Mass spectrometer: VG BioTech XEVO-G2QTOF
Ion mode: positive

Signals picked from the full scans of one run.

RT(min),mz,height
2.75,518.142,1.5e2
2.76,102.013,2.3e2
2.76,726.214,1.1e2
2.76,517.126,2.9e2
2.76,112.019,1.1e2
2.76,726.237,2.1e2
2.77,111.018,3.5e2
2.77,141.956,2.9e2
2.77,747.151,2.8e2
2.77,112.015,2.3e2
2.77,143.034,2.0e2
2.77,132.043,1.8e2
2.77,658.148,1.8e2
2.77,113.059,1.7e2
2.77,808.110,1.6e2
2.77,129.016,1.5e2
2.77,266.154,1.1e2
2.77,402.575,2.2e2
2.77,89.507,1.2e2
2.78,113.966,1.9e2
2.78,153.090,1.5e2
2.78,708.182,1.4e2
2.78,265.160,2.3e2
2.78,707.196,2.3e2
2.78,661.174,2.2e2
2.79,691.176,3.1e2
2.79,913.290,2.4e2
2.79,130.006,2.8e2
2.80,146.059,2.8e2
2.80,171.991,2.6e2
2.80,192.062,1.9e2
2.80,98.983,1.2e2
2.81,565.239,2.7e2
2.81,181.048,1.6e2
2.82,128.954,2.0e2
2.82,199.986,1.5e2
2.82,128.945,1.3e2
2.82,413.139,1.7e2
2.83,184.982,1.4e2
2.83,191.095,1.2e2
2.84,202.946,2.4e2
2.84,295.058,1.2e2
2.85,674.148,2.6e2
2.85,191.086,2.1e2
2.85,148.062,1.2e2
2.85,726.225,2.3e2
2.85,518.127,1.3e2
2.86,355.101,2.9e2
2.86,517.129,2.1e2
2.86,803.134,2.0e2
2.86,723.170,1.5e2
2.86,130.010,1.4e2
2.89,711.185,1.3e2
2.89,706.158,1.2e2
2.89,177.050,2.2e2
2.89,169.980,1.9e2
2.89,723.193,1.5e2
2.89,736.145,1.3e2
2.89,404.571,1.2e2
2.90,692.174,2.4e2
2.90,516.126,1.6e2
2.90,705.167,3.7e2
2.90,447.104,1.6e2
2.91,517.137,2.1e2
2.91,199.991,1.4e2
2.92,487.126,1.6e2
2.92,710.227,2.6e2
2.92,154.994,1.3e2
2.92,169.087,1.3e2
2.92,153.089,1.1e2
2.93,141.960,2.4e2
2.93,721.156,1.5e2
2.93,153.127,1.3e2
2.95,199.986,1.7e2
2.95,147.929,1.3e2
2.96,177.051,1.5e2
2.96,356.104,2.4e2
2.96,396.133,2.0e2
2.96,184.986,1.4e2
2.96,209.044,1.3e2
2.97,354.091,3.2e2
2.97,691.198,2.8e2
2.97,169.977,2.8e2
2.97,414.233,1.5e2
2.97,102.013,1.4e2
2.97,141.954,1.2e2
2.97,186.959,3.2e2
2.98,202.951,2.3e2
2.98,595.156,1.8e2
2.98,393.049,1.4e2
2.98,370.086,1.4e2
2.98,349.128,1.1e2
2.98,595.172,2.7e2
2.98,337.093,2.3e2
2.98,327.113,2.1e2
2.98,135.042,2.1e2
2.98,127.078,1.3e2
2.99,153.052,1.2e2
2.99,613.166,1.6e2
2.99,353.080,3.2e2
2.99,147.044,2.0e2
2.99,393.067,1.3e2
3.00,179.032,2.2e2
3.00,710.213,1.6e2
3.00,691.191,1.5e2
3.00,188.956,1.3e2
3.00,182.985,2.5e2
3.00,130.008,2.5e2
3.00,159.964,1.2e2
3.01,199.986,1.5e2
3.01,151.078,1.4e2
3.01,130.158,3.2e2
3.01,141.957,2.3e2
3.01,349.121,1.4e2
3.01,156.967,1.3e2
3.02,169.974,2.2e2
3.02,710.207,2.0e2
3.02,143.041,1.6e2
3.02,660.178,1.3e2
3.02,127.075,1.8e2
3.02,365.135,2.2e2
3.05,148.061,1.1e2
3.06,1087.257,2.6e2
3.06,515.110,1.2e2
3.08,735.161,3.1e2
3.08,731.177,2.5e2
3.08,157.050,2.2e2
3.08,1115.173,2.2e2
3.08,382.057,1.5e2
3.10,377.081,2.7e2
3.10,561.611,2.3e2
3.10,1115.200,2.2e2
3.10,175.059,1.7e2
3.10,139.038,1.4e2
3.12,747.171,1.9e2
3.12,246.044,1.5e2
3.13,454.015,3.2e2
3.13,219.148,3.2e2
3.13,270.007,3.0e2
3.13,153.091,2.9e2
3.13,179.040,1.9e2
3.13,600.074,1.7e2
3.13,162.029,1.3e2
3.14,449.043,2.2e2
3.14,270.002,1.8e2
3.14,134.035,1.6e2
3.15,733.159,1.7e2
3.15,153.126,1.2e2
3.15,415.082,1.2e2
3.19,238.053,1.7e2
3.19,141.954,1.3e2
3.19,111.019,2.6e2
3.19,145.050,1.4e2
3.20,181.053,1.5e2
3.20,190.956,1.4e2
3.20,484.199,1.4e2
3.20,111.987,1.1e2
3.21,357.104,1.6e2
3.21,202.951,1.6e2
3.21,102.011,1.4e2
3.21,762.106,1.3e2
3.21,498.002,1.3e2
3.21,440.144,1.2e2
3.21,474.167,1.2e2
3.21,154.989,1.3e2
3.23,454.015,1.7e2
3.23,473.251,2.6e2
3.23,149.931,1.8e2
3.24,207.137,2.1e2
3.25,130.007,2.6e2
3.25,102.013,2.0e2
3.25,113.964,1.9e2
3.25,709.192,1.6e2
3.25,169.084,1.2e2
3.26,199.987,1.6e2
3.26,154.990,1.6e2
3.27,171.991,2.3e2
3.27,457.077,1.2e2
3.28,127.074,2.7e2
3.28,707.183,1.5e2
3.28,448.223,3.2e2
3.28,356.106,3.0e2
3.28,164.046,2.4e2
3.28,295.108,2.2e2
3.28,186.957,2.6e2
3.28,456.070,2.3e2
3.28,181.050,1.5e2
3.28,259.082,1.2e2
3.29,405.166,3.1e2
3.29,143.040,2.0e2
3.29,171.995,1.7e2
3.29,165.054,2.9e2
3.29,177.050,2.4e2
3.29,202.949,1.6e2
3.29,470.226,1.5e2
3.29,155.106,1.4e2
3.30,171.988,2.3e2
3.30,154.991,2.2e2
3.30,709.202,1.6e2
3.30,409.185,1.5e2
